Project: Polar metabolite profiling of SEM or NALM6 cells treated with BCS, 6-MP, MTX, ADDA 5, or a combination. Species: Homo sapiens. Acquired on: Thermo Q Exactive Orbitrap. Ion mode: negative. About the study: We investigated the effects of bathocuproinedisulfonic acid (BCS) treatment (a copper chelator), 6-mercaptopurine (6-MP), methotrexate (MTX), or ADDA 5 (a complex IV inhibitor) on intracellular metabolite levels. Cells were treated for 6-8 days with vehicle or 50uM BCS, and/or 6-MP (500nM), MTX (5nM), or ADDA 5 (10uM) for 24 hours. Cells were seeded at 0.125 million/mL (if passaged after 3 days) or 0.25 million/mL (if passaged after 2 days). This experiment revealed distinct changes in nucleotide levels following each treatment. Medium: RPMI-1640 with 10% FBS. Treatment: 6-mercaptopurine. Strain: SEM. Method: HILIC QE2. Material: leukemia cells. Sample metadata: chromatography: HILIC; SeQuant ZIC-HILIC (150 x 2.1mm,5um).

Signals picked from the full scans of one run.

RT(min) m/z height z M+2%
0.08 168.014 2.3e5 - -
0.08 177.079 2.0e5 - -
0.08 108.021 1.9e5 - -
0.11 109.042 1.8e6 - -
0.11 91.030 1.1e6 1 -
0.11 132.058 9.7e5 1 6
0.11 120.058 7.3e5 - -
0.11 130.042 7.3e5 1 -
0.11 124.053 6.5e5 - -
0.11 148.053 6.4e5 1 -
0.11 92.025 6.2e5 - -
0.11 136.053 5.8e5 1 -
0.11 145.053 5.4e5 1 18
0.11 163.064 5.3e5 1 -
0.11 134.037 5.3e5 1 -
0.11 107.037 4.9e5 - -
0.11 122.037 4.6e5 - -
0.11 123.058 4.5e5 1 -
0.11 121.053 4.5e5 - -
0.11 171.069 4.2e5 - -
0.11 157.053 4.0e5 - -
0.11 118.043 3.9e5 - -
0.11 133.053 3.8e5 - -
0.11 121.042 3.8e5 - -
0.11 131.038 3.7e5 - -
0.11 110.037 3.7e5 - -
0.11 150.069 3.6e5 - -
0.11 105.047 3.6e5 - -
0.11 95.025 3.5e5 - -
0.11 159.069 3.3e5 - -
0.11 82.041 3.1e5 - -
0.11 147.069 3.1e5 - -
0.11 116.027 3.0e5 - -
0.11 175.064 3.0e5 - -
0.11 162.069 2.9e5 - -
0.11 107.026 2.8e5 - -
0.11 144.058 2.5e5 - -
0.11 146.074 2.4e5 - -
0.11 111.058 2.2e5 - -
0.11 133.042 2.2e5 - -
0.11 160.053 2.1e5 - -
0.11 186.079 2.0e5 - -
0.11 187.063 2.0e5 - -
0.11 189.079 1.9e5 - -
0.11 149.048 1.8e5 - -
0.11 146.037 1.7e5 - -
0.11 172.064 1.7e5 - -
0.11 138.069 1.6e5 - -
0.18 125.037 2.8e5 - -
0.18 97.041 2.1e5 - -
0.26 136.042 1.2e6 - -
0.26 137.026 1.6e5 - -
0.66 107.037 5.0e5 - -
0.66 124.053 4.6e5 - -
0.66 122.037 4.5e5 - -
0.66 111.021 3.2e5 - -
0.66 125.037 2.9e5 - -
0.66 107.026 2.3e5 - -
0.66 111.058 2.0e5 - -
0.66 152.048 1.7e5 - -
0.76 135.946 2.2e5 - -
0.78 90.010 3.0e5 - -
0.78 134.896 2.2e5 - -
0.78 76.988 1.8e5 - -
0.86 80.965 2.3e6 - -
1.29 80.965 1.7e6 - -
1.74 80.965 2.3e6 - -
1.76 747.521 3.0e5 - -
1.76 189.079 2.6e5 - -
1.79 150.069 3.1e5 - -
1.79 810.533 2.3e5 1 -
1.79 836.549 2.2e5 1 -
1.79 138.032 2.1e5 - -
1.79 140.048 2.0e5 - -
1.79 179.059 2.0e5 - -
1.79 126.032 1.9e5 - -
1.79 838.566 1.9e5 1 -
1.81 885.554 2.4e6 1 21
1.81 788.549 1.1e6 1 16
1.81 883.539 3.5e5 1 -
1.81 786.534 2.1e5 - -
1.81 760.518 1.9e5 1 -
1.81 834.532 1.9e5 1 -
1.84 766.544 8.2e5 1 14
1.84 484.306 7.0e5 1 -
1.84 312.291 4.3e5 1 -
1.84 764.529 3.2e5 - -
1.84 284.260 3.0e5 - -
1.84 751.553 2.4e5 - -
1.84 282.280 2.1e5 - -
1.84 748.531 1.9e5 1 -
1.86 654.304 1.9e6 1 -
1.86 325.185 1.1e6 1 -
1.86 311.169 6.2e5 1 -
1.86 265.148 3.6e5 - -
1.86 434.309 3.5e5 - -
1.86 394.006 3.4e5 - -
1.86 423.021 3.0e5 - -
1.86 339.200 2.8e5 - -
1.86 626.274 2.8e5 - -
